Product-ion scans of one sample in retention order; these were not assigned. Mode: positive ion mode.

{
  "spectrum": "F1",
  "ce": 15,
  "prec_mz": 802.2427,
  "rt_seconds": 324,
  "masses": [106.0605, 189.1326, 271.1473, 333.1521, 334.8010, 349.2748, 355.8182, 366.1978, 371.2501, 375.7694, 406.7706, 409.3557, 443.6525, 446.8472, 457.5597, 461.3875, 472.1300, 505.3514, 508.9700, 509.4471, 544.2743, 547.1851, 608.6965, 641.7396, 663.9866, 665.4183, 667.5280, 682.2758, 686.3207, 692.7943, 711.7797, 728.5053, 736.5630, 746.8484, 776.6722, 782.2095],
  "heights": [38, 31, 29, 69, 33, 40, 28, 59, 55, 62, 78, 43, 36, 31, 57, 41, 34, 59, 34, 34, 50, 55, 41, 29, 31, 100, 48, 28, 48, 28, 41, 47, 71, 69, 29, 59]
}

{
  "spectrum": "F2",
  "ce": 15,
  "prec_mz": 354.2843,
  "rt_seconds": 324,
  "masses": [103.0762, 105.0684, 115.0695, 120.9842, 146.0943, 148.0874, 164.0634, 185.1087, 195.1185, 203.1086, 206.9917, 223.9415, 225.0071, 240.1314, 250.9625, 250.9735, 251.9682, 252.9650, 253.1297, 266.9977, 267.9632, 268.0039, 268.9744, 269.0010, 269.1385, 280.1303, 281.0464, 296.2992, 323.0000, 325.9867, 326.9589, 331.0626, 339.1840, 340.1940, 341.0180, 341.1902],
  "heights": [7, 17, 100, 16, 6, 8, 8, 5, 11, 9, 14, 6, 14, 7, 6, 12, 11, 6, 6, 56, 7, 5, 8, 10, 7, 14, 11, 9, 6, 11, 9, 6, 63, 6, 8, 15]
}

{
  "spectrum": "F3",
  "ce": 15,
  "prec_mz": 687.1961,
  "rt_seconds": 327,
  "masses": [147.0640, 151.0418, 207.0322, 207.0406, 208.0371, 221.0871, 222.0870, 223.0840, 227.1990, 266.9990, 267.9977, 268.9978, 281.0491, 281.0573, 282.0540, 283.0492, 284.0441, 326.9817, 341.0132, 341.0207, 341.0284, 342.0178, 343.0133, 343.0262, 344.0097, 356.0674, 357.0656, 358.0700, 359.0254, 383.8279, 429.0857, 429.0945, 430.0835, 431.0847, 432.0859, 516.7272],
  "heights": [28, 13, 46, 13, 17, 20, 19, 24, 17, 46, 26, 49, 29, 23, 26, 30, 13, 25, 25, 66, 14, 48, 100, 27, 28, 28, 46, 19, 17, 16, 43, 18, 40, 58, 82, 16]
}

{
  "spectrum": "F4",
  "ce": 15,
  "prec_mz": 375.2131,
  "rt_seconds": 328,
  "masses": [123.0266, 149.0217, 160.9012, 163.1467, 170.2145, 211.8759, 222.1232, 249.2091, 252.9784, 255.2299, 268.0040, 274.8957, 279.1809, 282.2722, 285.3050, 286.0108, 295.1812, 300.1600, 311.0760, 326.9686, 326.9897, 334.9792, 335.1607, 341.0111, 342.0155],
  "heights": [26, 44, 66, 29, 32, 22, 62, 20, 28, 65, 83, 57, 34, 21, 30, 34, 22, 41, 39, 100, 22, 21, 50, 33, 34]
}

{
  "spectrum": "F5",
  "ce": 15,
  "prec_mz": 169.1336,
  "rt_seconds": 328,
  "masses": [115.0525, 117.0602, 123.0817, 136.0653, 153.0650, 154.0454],
  "heights": [32, 32, 48, 86, 46, 100]
}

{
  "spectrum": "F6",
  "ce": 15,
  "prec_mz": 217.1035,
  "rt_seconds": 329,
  "masses": [121.0450, 128.0608, 149.0603, 176.1042, 177.0985, 187.1025, 189.0903, 200.1047, 201.0365],
  "heights": [56, 49, 44, 37, 40, 100, 53, 42, 65]
}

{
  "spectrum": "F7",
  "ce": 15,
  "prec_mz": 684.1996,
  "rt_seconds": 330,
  "masses": [147.0669, 148.0648, 149.0456, 207.0322, 208.0318, 209.0291, 221.0837, 222.0826, 222.0908, 223.0824, 235.8154, 266.9995, 268.0011, 268.9931, 281.0498, 281.0573, 282.0500, 324.9881, 325.9827, 341.0167, 342.0160, 343.0154, 355.0642, 355.0728, 356.0722, 357.0639, 400.9834, 401.9840, 429.0868, 430.0858, 431.0818, 431.0945, 432.0811, 432.3938, 475.0013, 684.2014],
  "heights": [19, 5, 12, 38, 13, 4, 48, 6, 6, 11, 6, 42, 7, 4, 27, 5, 6, 17, 4, 100, 34, 27, 14, 29, 15, 10, 18, 8, 57, 25, 5, 5, 4, 5, 5, 24]
}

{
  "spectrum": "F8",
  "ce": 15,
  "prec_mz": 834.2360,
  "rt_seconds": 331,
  "masses": [147.0664, 149.0452, 207.0306, 208.0350, 221.0852, 222.0852, 223.0808, 266.9988, 267.9984, 268.9982, 281.0506, 282.0511, 283.0478, 284.0572, 299.0622, 326.9622, 326.9702, 328.9677, 341.0143, 342.0144, 342.0222, 343.0126, 355.0700, 356.0695, 357.0652, 358.0645, 359.0267, 400.9832, 401.9879, 416.0352, 491.0604, 506.0972, 709.7097, 770.4724, 809.7739, 834.2407],
  "heights": [17, 7, 16, 5, 63, 7, 11, 40, 17, 16, 61, 30, 21, 6, 9, 10, 12, 5, 23, 13, 8, 17, 100, 74, 45, 10, 5, 5, 7, 13, 5, 7, 6, 7, 5, 26]
}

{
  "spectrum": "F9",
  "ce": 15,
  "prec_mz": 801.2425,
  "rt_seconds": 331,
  "masses": [123.0820, 184.0728, 240.1584, 287.2558, 300.7201, 311.3224, 321.8292, 352.3412, 368.7401, 385.8542, 419.2806, 429.7404, 462.9622, 476.7018, 487.0661, 495.3131, 530.8345, 565.1172, 607.1932, 613.1060, 626.0572, 628.4733, 639.1849, 641.6243, 671.3159, 676.6252, 681.2762, 700.7924, 706.6812, 737.0958, 738.2311, 742.6290, 759.4379, 766.8701, 767.3024, 774.6418],
  "heights": [23, 41, 100, 19, 19, 29, 30, 29, 20, 18, 78, 24, 18, 37, 16, 25, 24, 44, 30, 35, 23, 36, 35, 18, 31, 19, 64, 25, 19, 18, 17, 41, 25, 21, 31, 36]
}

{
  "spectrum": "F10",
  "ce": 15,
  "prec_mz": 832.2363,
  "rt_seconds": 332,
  "masses": [147.0657, 149.0443, 207.0322, 221.0836, 222.0858, 223.0825, 239.0938, 266.9979, 267.9938, 268.0015, 268.9778, 268.9981, 281.0501, 282.0532, 283.0513, 299.0646, 324.9846, 326.9659, 328.9591, 341.0170, 342.0168, 343.0175, 355.0685, 356.0698, 357.0673, 400.9873, 415.0301, 415.0385, 416.0362, 429.0881, 430.0886, 431.0936, 460.9609, 489.0549, 503.1046, 832.2336],
  "heights": [22, 5, 19, 50, 6, 6, 4, 39, 5, 7, 4, 4, 76, 23, 7, 4, 6, 11, 5, 40, 9, 4, 100, 49, 16, 6, 4, 10, 7, 20, 5, 4, 3, 3, 7, 22]
}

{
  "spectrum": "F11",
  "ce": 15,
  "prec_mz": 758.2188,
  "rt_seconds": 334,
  "masses": [147.0661, 149.0448, 207.0310, 208.0303, 221.0856, 222.0853, 225.0441, 265.0219, 266.9988, 267.9997, 281.0516, 282.0508, 283.0466, 283.0550, 324.9861, 326.9594, 326.9672, 327.9629, 341.0168, 342.0170, 343.0131, 343.0219, 355.0702, 356.0737, 415.0344, 416.0383, 429.0885, 430.0917, 431.0854, 503.1039, 504.1064, 505.1026, 758.2147],
  "heights": [14, 8, 18, 5, 30, 7, 6, 3, 12, 4, 100, 24, 8, 3, 5, 7, 12, 3, 44, 13, 7, 3, 21, 5, 17, 3, 16, 7, 3, 16, 11, 4, 17]
}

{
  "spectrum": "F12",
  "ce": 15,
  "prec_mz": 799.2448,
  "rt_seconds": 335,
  "masses": [184.0722, 184.0780, 185.0759, 186.0632, 221.0817, 368.7263, 395.7563, 432.7813, 436.1285, 473.2668, 491.3491, 507.6680, 512.2853, 525.2850, 542.7377, 552.5118, 584.2759, 597.5468, 643.2520, 646.0916, 654.8724, 657.2499, 661.3647, 668.8499, 690.3571, 692.9649, 713.2906, 727.8126, 761.5835, 773.6323, 774.5424, 782.6910, 790.5607, 791.3419, 796.7824, 799.2344],
  "heights": [49, 17, 27, 22, 32, 18, 30, 42, 47, 20, 25, 27, 40, 32, 27, 23, 19, 22, 21, 19, 19, 20, 23, 26, 48, 24, 100, 22, 27, 27, 36, 44, 29, 18, 75, 42]
}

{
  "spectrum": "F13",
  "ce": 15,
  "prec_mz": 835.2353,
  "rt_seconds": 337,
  "masses": [147.0666, 149.0450, 159.1978, 207.0325, 209.0254, 221.0842, 222.0840, 223.0784, 223.0849, 267.0000, 281.0500, 281.0576, 282.0522, 283.0463, 283.0538, 284.0543, 327.9646, 341.0150, 343.0171, 355.0689, 356.0685, 357.0640, 357.0734, 358.0639, 358.0739, 359.0657, 415.0376, 416.0377, 417.0350, 429.0806, 431.0814, 505.0969, 506.2837, 579.1251, 737.4705, 835.2281],
  "heights": [46, 16, 18, 40, 14, 56, 34, 19, 42, 34, 28, 35, 39, 74, 24, 17, 14, 43, 51, 92, 99, 100, 28, 24, 23, 22, 13, 15, 18, 16, 21, 20, 20, 14, 15, 82]
}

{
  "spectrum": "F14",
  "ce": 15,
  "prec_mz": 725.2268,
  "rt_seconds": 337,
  "masses": [112.8961, 114.8912, 118.1219, 160.9042, 176.8740, 185.0839, 193.1331, 211.1446, 236.8858, 278.1943, 309.2559, 327.9703, 331.3133, 361.0375, 367.1217, 368.1088, 369.0475, 384.2530, 414.4096, 417.0407, 430.0862, 439.2750, 472.7794, 484.7777, 509.4322, 521.1364, 551.2456, 562.6666, 565.4773, 574.6078, 627.6041, 631.3561, 685.4335, 685.4503, 689.6298, 723.6018],
  "heights": [44, 35, 59, 29, 32, 92, 35, 29, 47, 34, 63, 71, 42, 58, 69, 45, 32, 45, 35, 42, 34, 66, 56, 32, 35, 100, 42, 56, 40, 42, 32, 29, 87, 32, 42, 39]
}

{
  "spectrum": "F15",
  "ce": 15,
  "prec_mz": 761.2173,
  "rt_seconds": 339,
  "masses": [147.0673, 148.0668, 209.0283, 221.0789, 221.0844, 222.0880, 223.0785, 268.9800, 281.0501, 282.0453, 282.0529, 283.0429, 283.0498, 284.0497, 300.0605, 324.9909, 326.9822, 327.9632, 328.9663, 341.0132, 343.0118, 343.2965, 345.0126, 355.0693, 356.0728, 357.0628, 358.0698, 415.0351, 417.0316, 418.0366, 430.0935, 431.0841, 505.0949, 505.1108, 506.0978, 761.2167],
  "heights": [82, 37, 16, 25, 88, 34, 28, 21, 100, 31, 57, 27, 88, 38, 18, 18, 25, 26, 17, 90, 50, 19, 17, 17, 25, 22, 18, 23, 28, 20, 20, 44, 39, 20, 16, 50]
}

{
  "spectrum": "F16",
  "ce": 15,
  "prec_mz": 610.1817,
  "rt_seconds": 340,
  "masses": [101.1317, 144.9306, 147.0663, 207.0339, 221.0857, 222.0871, 243.9874, 265.0158, 266.9993, 267.9962, 268.0038, 279.8311, 281.0529, 282.0527, 283.0521, 309.0381, 324.9868, 326.9659, 328.9686, 355.0706, 356.0680, 357.0664, 357.0738, 358.0661, 358.0794, 386.9560, 400.9807, 400.9870, 401.9846, 415.0353, 426.9221, 476.8466, 489.0493, 556.1401, 607.5036, 610.1736],
  "heights": [4, 4, 28, 6, 33, 11, 5, 4, 53, 8, 10, 5, 67, 21, 9, 5, 4, 15, 7, 100, 53, 15, 14, 8, 7, 9, 14, 12, 10, 8, 8, 6, 8, 5, 5, 6]
}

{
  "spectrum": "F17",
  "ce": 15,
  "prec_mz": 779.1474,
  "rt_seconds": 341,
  "masses": [134.0662, 171.0643, 225.1065, 227.1977, 266.2450, 266.9970, 269.0029, 270.1213, 284.0468, 297.1976, 299.2583, 313.2679, 322.2251, 362.7131, 436.1497, 458.1700, 464.9965, 488.7941, 496.5973, 509.4418, 521.4447, 523.4827, 537.4865, 542.3208, 558.9409, 575.4939, 575.5039, 595.4174, 603.2214, 641.3127, 654.2388, 677.0421, 721.0161, 749.8232, 763.1248, 779.1481],
  "heights": [6, 4, 4, 4, 5, 5, 5, 4, 6, 5, 7, 4, 5, 9, 7, 4, 7, 5, 4, 5, 5, 10, 5, 4, 4, 5, 5, 4, 4, 10, 6, 29, 5, 7, 4, 100]
}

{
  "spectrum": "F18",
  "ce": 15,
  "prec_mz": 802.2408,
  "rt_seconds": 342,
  "masses": [107.1380, 125.0013, 211.1541, 228.1532, 243.1875, 283.1790, 311.9012, 362.8407, 374.1474, 398.1355, 403.3284, 416.7744, 435.2647, 533.4555, 538.9751, 547.6182, 574.7381, 584.1941, 588.3635, 591.3519, 621.6053, 631.4879, 642.3711, 657.7387, 665.4268, 665.5334, 669.7119, 671.7690, 672.2283, 737.1526, 743.9324, 767.3613, 776.6815, 785.5886, 788.8105, 795.4068],
  "heights": [31, 38, 44, 32, 44, 53, 37, 62, 33, 76, 33, 41, 37, 33, 33, 65, 55, 88, 46, 31, 42, 34, 59, 40, 89, 70, 37, 59, 35, 72, 100, 48, 40, 38, 37, 42]
}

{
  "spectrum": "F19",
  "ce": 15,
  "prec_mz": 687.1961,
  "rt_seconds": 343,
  "masses": [147.0631, 147.0672, 148.0643, 207.0329, 208.0319, 209.0149, 221.0847, 222.0808, 222.0868, 223.0845, 225.0444, 266.0204, 268.9886, 270.0061, 281.0470, 282.0490, 324.9850, 341.0097, 341.0174, 342.0172, 343.0158, 355.0719, 356.0682, 356.0800, 357.0686, 358.0641, 402.9845, 429.0794, 429.0916, 430.0881, 431.0827, 432.0859, 433.0959, 541.0266, 560.9381, 612.8283],
  "heights": [16, 46, 13, 56, 21, 13, 94, 13, 16, 21, 18, 15, 16, 13, 34, 19, 13, 24, 100, 66, 100, 36, 13, 17, 29, 15, 29, 18, 25, 23, 34, 38, 20, 17, 19, 13]
}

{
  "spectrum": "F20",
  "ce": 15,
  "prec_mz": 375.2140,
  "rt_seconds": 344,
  "masses": [176.8777, 177.0907, 182.1304, 184.0930, 215.0990, 226.9742, 253.9668, 258.2987, 258.8987, 261.7389, 272.1365, 281.2477, 300.2731, 313.1992, 314.7052, 318.1325, 323.1339, 346.0111, 358.3517, 361.1833, 361.3133, 375.2103, 375.2185],
  "heights": [34, 76, 37, 71, 78, 37, 56, 59, 76, 37, 80, 68, 37, 100, 90, 39, 34, 83, 98, 83, 56, 38, 84]
}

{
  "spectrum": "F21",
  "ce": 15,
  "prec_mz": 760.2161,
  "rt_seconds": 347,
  "masses": [147.0654, 149.0427, 149.0625, 207.0333, 221.0857, 267.0021, 268.0040, 268.9943, 281.0511, 282.0505, 283.0465, 284.0465, 326.9673, 328.9589, 341.0117, 341.0201, 342.0172, 342.0273, 343.0185, 344.0105, 355.0689, 356.0717, 357.0696, 415.0312, 415.8901, 416.0364, 416.0451, 429.0871, 430.0932, 431.0811, 432.0862, 504.1047, 505.1085, 559.2533, 760.2081, 760.2235],
  "heights": [12, 12, 10, 22, 32, 7, 9, 6, 100, 48, 28, 10, 24, 10, 10, 37, 21, 8, 16, 6, 22, 7, 9, 8, 6, 12, 8, 7, 6, 8, 6, 18, 9, 7, 7, 11]
}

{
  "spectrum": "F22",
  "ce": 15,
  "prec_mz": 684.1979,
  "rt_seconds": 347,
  "masses": [147.0657, 149.0457, 207.0312, 208.0320, 209.0286, 221.0839, 225.0420, 266.9969, 268.0008, 281.0494, 282.0495, 295.0950, 295.1063, 318.1020, 324.9866, 341.0163, 342.0128, 342.0223, 343.0125, 343.0220, 344.0094, 355.0686, 356.0706, 357.0662, 359.0302, 400.9814, 429.0861, 430.0873, 431.0852, 684.1882, 684.2026],
  "heights": [19, 14, 40, 7, 5, 40, 7, 21, 5, 22, 9, 7, 5, 4, 23, 100, 19, 15, 12, 10, 3, 41, 16, 8, 4, 19, 51, 21, 21, 6, 19]
}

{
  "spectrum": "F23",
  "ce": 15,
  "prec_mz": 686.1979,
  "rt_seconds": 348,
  "masses": [147.0652, 148.0677, 149.0468, 150.0481, 207.0322, 208.0319, 209.0306, 221.0799, 221.0865, 222.0858, 223.0836, 267.9986, 268.9944, 281.0475, 281.0550, 282.0547, 283.0464, 324.9883, 341.0163, 342.0142, 342.0208, 343.0164, 344.0211, 355.0653, 356.0669, 357.0664, 357.0754, 401.9790, 402.9809, 429.0820, 429.0918, 430.0877, 431.0790, 431.0870, 432.0767, 686.2023],
  "heights": [30, 17, 15, 11, 48, 23, 23, 20, 46, 23, 13, 26, 12, 24, 14, 18, 19, 12, 100, 37, 27, 97, 11, 31, 29, 26, 23, 10, 15, 20, 15, 30, 25, 72, 13, 44]
}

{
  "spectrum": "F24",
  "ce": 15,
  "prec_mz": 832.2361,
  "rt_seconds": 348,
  "masses": [147.0656, 148.0653, 207.0341, 221.0838, 222.0839, 266.9957, 267.0014, 281.0502, 282.0510, 283.0481, 295.0999, 326.9613, 327.9642, 341.0166, 342.0200, 355.0693, 356.0698, 357.0677, 358.0715, 400.9799, 406.0143, 415.0357, 429.0805, 429.0906, 430.0836, 430.0944, 431.0793, 503.1012, 504.1062, 832.2424],
  "heights": [14, 5, 17, 37, 8, 7, 13, 87, 23, 8, 4, 9, 7, 28, 4, 100, 40, 20, 3, 7, 4, 7, 4, 10, 4, 5, 4, 3, 3, 21]
}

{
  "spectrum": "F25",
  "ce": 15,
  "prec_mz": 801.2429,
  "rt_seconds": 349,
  "masses": [120.1283, 153.0513, 160.8986, 209.1195, 240.8971, 246.8176, 296.2989, 310.8502, 356.7687, 366.7199, 370.6622, 460.7069, 472.0113, 474.3871, 531.5613, 538.2259, 574.8796, 579.2850, 579.7162, 584.6177, 590.4181, 628.8508, 645.4423, 662.0836, 680.3184, 707.9064, 731.6354, 742.4848, 753.9257, 754.3380, 758.3685, 766.5635, 774.6469, 779.2539, 794.0463, 801.2362],
  "heights": [34, 39, 38, 22, 22, 34, 79, 56, 42, 44, 20, 47, 57, 21, 24, 26, 31, 41, 54, 47, 54, 100, 82, 65, 48, 32, 45, 31, 56, 89, 57, 43, 35, 25, 54, 25]
}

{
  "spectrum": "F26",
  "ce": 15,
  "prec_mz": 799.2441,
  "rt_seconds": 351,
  "masses": [135.1591, 176.8733, 193.1603, 252.9565, 262.7572, 280.9708, 287.3315, 307.2635, 343.8986, 355.0739, 361.3101, 388.8012, 416.9648, 429.9801, 450.7105, 457.2693, 478.0349, 498.2451, 501.2341, 531.6855, 534.0006, 567.2391, 591.8292, 613.0080, 684.2584, 688.5661, 711.0676, 716.3781, 721.5160, 735.2243, 755.5312, 771.6377, 772.6310, 781.3381, 781.4695, 784.4736],
  "heights": [30, 25, 63, 17, 36, 18, 16, 20, 27, 20, 24, 20, 25, 100, 34, 18, 42, 22, 27, 56, 27, 17, 28, 20, 25, 21, 17, 46, 42, 20, 17, 27, 32, 43, 32, 23]
}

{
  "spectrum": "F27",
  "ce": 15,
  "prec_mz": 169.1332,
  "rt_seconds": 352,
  "masses": [137.0918, 152.1080, 153.1375, 169.1357],
  "heights": [43, 74, 54, 100]
}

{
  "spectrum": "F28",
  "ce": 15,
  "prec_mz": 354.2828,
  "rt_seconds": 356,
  "masses": [112.1123, 123.9695, 164.1920, 183.1589, 184.1165, 197.0673, 206.9984, 219.9275, 227.1308, 234.1246, 246.1068, 250.9667, 252.9712, 256.9715, 266.9958, 268.1516, 268.9775, 269.9581, 284.1910, 285.0146, 289.7462, 297.3255, 299.1158, 324.3270, 324.9940, 339.1653, 339.1882, 339.7379, 341.0150],
  "heights": [56, 49, 22, 27, 51, 73, 37, 20, 80, 51, 42, 100, 20, 43, 80, 63, 25, 27, 27, 48, 20, 57, 37, 23, 19, 39, 20, 46, 78]
}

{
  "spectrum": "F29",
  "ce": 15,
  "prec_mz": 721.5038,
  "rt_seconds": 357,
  "masses": [101.0598, 118.0966, 163.1137, 170.0573, 226.9013, 227.1966, 263.1809, 280.8943, 283.2621, 289.2516, 331.1242, 341.2420, 355.0615, 408.7162, 429.7147, 452.7470, 468.3644, 502.5540, 506.8919, 508.4355, 524.3577, 524.6431, 579.3615, 582.1815, 600.3895, 606.5041, 609.4427, 625.4910, 654.6479, 657.4107, 696.3991, 706.5005, 708.3300, 721.4937, 721.5051],
  "heights": [56, 27, 27, 53, 38, 75, 82, 27, 60, 33, 82, 55, 45, 44, 25, 35, 100, 44, 40, 47, 47, 31, 31, 53, 40, 55, 29, 53, 29, 27, 31, 75, 42, 31, 92]
}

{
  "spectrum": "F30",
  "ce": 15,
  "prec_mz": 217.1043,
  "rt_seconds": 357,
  "masses": [106.1417, 128.0639, 130.0654, 130.0768, 149.0839, 151.0824, 156.0836, 188.1102, 188.1448, 202.1408, 204.1132, 206.0718, 206.1691],
  "heights": [25, 86, 93, 36, 41, 46, 37, 100, 63, 42, 58, 34, 51]
}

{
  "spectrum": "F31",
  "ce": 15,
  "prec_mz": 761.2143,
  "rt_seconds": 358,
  "masses": [107.9733, 147.0652, 148.0647, 207.0342, 221.0873, 222.0886, 223.8355, 267.9978, 269.0050, 273.1314, 281.0439, 281.0502, 282.0535, 283.0465, 283.0540, 299.0621, 326.9615, 328.9556, 328.9635, 341.0118, 341.0194, 342.0101, 342.0184, 343.0116, 357.0703, 358.0616, 402.6766, 416.0338, 417.0323, 421.7247, 429.0876, 505.0957, 505.1125, 512.3660, 590.1494, 761.2128],
  "heights": [20, 24, 17, 27, 16, 25, 17, 16, 22, 18, 30, 100, 65, 74, 28, 17, 18, 17, 27, 23, 51, 18, 37, 54, 28, 21, 16, 54, 21, 49, 15, 22, 17, 23, 17, 20]
}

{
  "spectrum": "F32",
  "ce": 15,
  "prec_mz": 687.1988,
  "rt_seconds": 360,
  "masses": [147.0673, 207.0325, 208.0301, 221.0822, 222.0843, 223.0810, 252.9698, 266.9946, 268.9951, 281.0549, 283.0438, 284.0513, 286.1921, 295.1049, 327.9810, 341.0134, 342.0141, 342.0226, 343.0153, 344.0132, 345.0138, 355.0717, 356.0648, 357.0732, 400.9829, 402.9824, 429.0835, 431.0876, 432.0862, 496.7917, 518.3239, 556.5256, 611.5702, 613.5697, 627.7831, 687.1949],
  "heights": [26, 12, 9, 20, 20, 15, 9, 20, 8, 13, 12, 11, 10, 8, 12, 35, 17, 20, 100, 17, 10, 9, 20, 10, 8, 14, 22, 44, 9, 8, 8, 9, 18, 10, 11, 9]
}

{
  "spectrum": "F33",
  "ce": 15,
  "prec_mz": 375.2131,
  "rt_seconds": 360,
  "masses": [105.0352, 112.8959, 133.0154, 133.0860, 133.1009, 134.0951, 197.0727, 216.1341, 224.9358, 226.0918, 248.2350, 251.9637, 252.9633, 266.9955, 276.8968, 284.2919, 290.2096, 318.2219, 326.9653, 326.9732, 331.2077, 358.2168, 359.3103, 371.3405],
  "heights": [57, 45, 49, 100, 47, 31, 39, 55, 57, 100, 45, 37, 41, 41, 33, 33, 39, 27, 55, 29, 88, 39, 35, 33]
}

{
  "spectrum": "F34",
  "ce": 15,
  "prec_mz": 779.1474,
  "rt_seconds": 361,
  "masses": [112.8944, 202.1105, 219.2129, 227.1274, 266.9458, 282.7889, 337.2276, 341.8663, 360.7057, 376.3388, 406.8073, 407.2572, 412.3497, 437.2110, 438.7252, 466.8387, 478.8465, 482.7434, 482.9952, 485.1574, 488.4195, 523.4750, 548.0229, 566.4294, 578.5538, 583.0941, 662.4546, 672.4767, 690.8885, 692.9564, 693.7231, 695.2023, 718.1541, 766.7599, 775.5481, 779.1474],
  "heights": [9, 4, 4, 3, 8, 4, 5, 6, 4, 5, 3, 7, 5, 3, 4, 6, 5, 5, 4, 6, 4, 9, 5, 6, 5, 5, 4, 4, 5, 6, 6, 10, 5, 9, 8, 100]
}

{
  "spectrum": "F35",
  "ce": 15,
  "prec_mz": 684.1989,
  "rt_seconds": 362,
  "masses": [147.0653, 149.0458, 207.0307, 208.0304, 221.0832, 222.0814, 225.0430, 244.8491, 266.9972, 267.9993, 281.0497, 282.0503, 320.1294, 324.9854, 324.9913, 325.9837, 326.9643, 326.9763, 341.0172, 342.0181, 343.0124, 355.0681, 356.0681, 357.0718, 400.9811, 401.9765, 417.0316, 429.0856, 430.0896, 431.0855, 432.0849, 432.4395, 489.0562, 515.1202, 606.8542, 684.1977],
  "heights": [23, 8, 36, 5, 42, 4, 8, 5, 35, 9, 44, 5, 4, 17, 6, 6, 8, 4, 100, 23, 32, 24, 13, 8, 17, 8, 5, 52, 18, 12, 7, 5, 6, 5, 4, 13]
}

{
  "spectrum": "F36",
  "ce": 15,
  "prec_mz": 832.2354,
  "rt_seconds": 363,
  "masses": [147.0651, 149.0447, 207.0319, 209.0288, 221.0834, 222.0855, 223.0790, 223.0830, 266.9980, 267.9968, 281.0508, 282.0485, 283.0446, 299.0567, 326.9573, 326.9665, 327.9628, 341.0166, 342.0097, 342.0200, 343.0113, 355.0685, 356.0687, 357.0685, 359.0281, 400.9832, 415.0316, 415.0409, 416.0333, 429.0907, 430.0841, 431.0857, 503.1004, 503.1118, 595.2114, 832.2308],
  "heights": [18, 9, 17, 3, 35, 8, 5, 10, 33, 6, 73, 13, 5, 3, 3, 4, 5, 26, 5, 4, 3, 100, 37, 25, 4, 4, 9, 6, 5, 8, 4, 5, 4, 3, 3, 13]
}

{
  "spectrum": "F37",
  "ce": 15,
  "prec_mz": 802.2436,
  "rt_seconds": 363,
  "masses": [101.0621, 112.8936, 125.0617, 146.1030, 171.0591, 213.8461, 246.8045, 267.9963, 279.0963, 295.9453, 296.2988, 324.7446, 407.2217, 411.0503, 473.8771, 475.1601, 479.9587, 486.8647, 491.2803, 518.9512, 519.0172, 522.8006, 547.2214, 559.0032, 630.0712, 639.8296, 705.1700, 705.5529, 737.5465, 743.6528, 755.0745, 760.5327, 761.3906, 766.4211, 779.1970, 798.1079],
  "heights": [100, 35, 34, 74, 75, 51, 44, 72, 36, 52, 69, 44, 51, 43, 43, 100, 49, 48, 36, 38, 71, 71, 52, 38, 54, 46, 64, 57, 36, 43, 77, 59, 67, 43, 40, 59]
}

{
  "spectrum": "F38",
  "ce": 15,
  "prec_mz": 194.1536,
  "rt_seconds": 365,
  "masses": [110.0590, 110.0943, 121.0664, 124.9650, 135.0941, 138.0936, 138.1152, 146.0966, 152.1064, 164.1078, 165.1360, 167.1286, 194.1505],
  "heights": [55, 28, 42, 67, 100, 28, 27, 67, 27, 47, 47, 78, 25]
}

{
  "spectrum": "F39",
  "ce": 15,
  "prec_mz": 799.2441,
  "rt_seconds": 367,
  "masses": [161.0961, 173.2137, 226.0795, 245.9881, 302.1047, 303.0396, 345.7381, 425.3753, 428.7206, 437.3735, 448.7686, 457.0312, 493.9039, 498.9629, 518.2299, 537.0600, 544.1973, 548.3178, 549.4843, 559.5202, 564.6392, 575.4719, 579.1182, 599.2022, 616.7260, 627.5237, 637.4995, 660.5991, 682.4999, 697.7667, 707.0457, 753.1259, 780.4507, 780.5629, 791.4597, 794.4827],
  "heights": [72, 84, 52, 81, 80, 42, 55, 65, 43, 59, 75, 70, 45, 68, 45, 59, 54, 62, 59, 99, 57, 55, 46, 59, 58, 91, 85, 59, 58, 55, 49, 70, 57, 90, 43, 100]
}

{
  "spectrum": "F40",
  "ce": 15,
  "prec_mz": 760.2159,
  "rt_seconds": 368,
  "masses": [147.0642, 149.0440, 207.0330, 208.0339, 221.0839, 222.0840, 223.0856, 266.9944, 281.0509, 282.0518, 283.0462, 283.0529, 285.0102, 326.9624, 326.9700, 328.9674, 341.0142, 342.0186, 343.0095, 343.0182, 344.0146, 355.0683, 356.0747, 415.0379, 416.0337, 417.0320, 417.0392, 429.0847, 430.0901, 431.0864, 431.1104, 503.1013, 504.0969, 504.1106, 505.1037, 760.2105],
  "heights": [24, 7, 34, 12, 14, 14, 9, 9, 100, 65, 34, 18, 6, 16, 9, 7, 37, 22, 23, 28, 7, 34, 11, 15, 11, 13, 9, 9, 9, 17, 7, 10, 9, 7, 15, 11]
}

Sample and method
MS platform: Waters SYNAPT G2-S
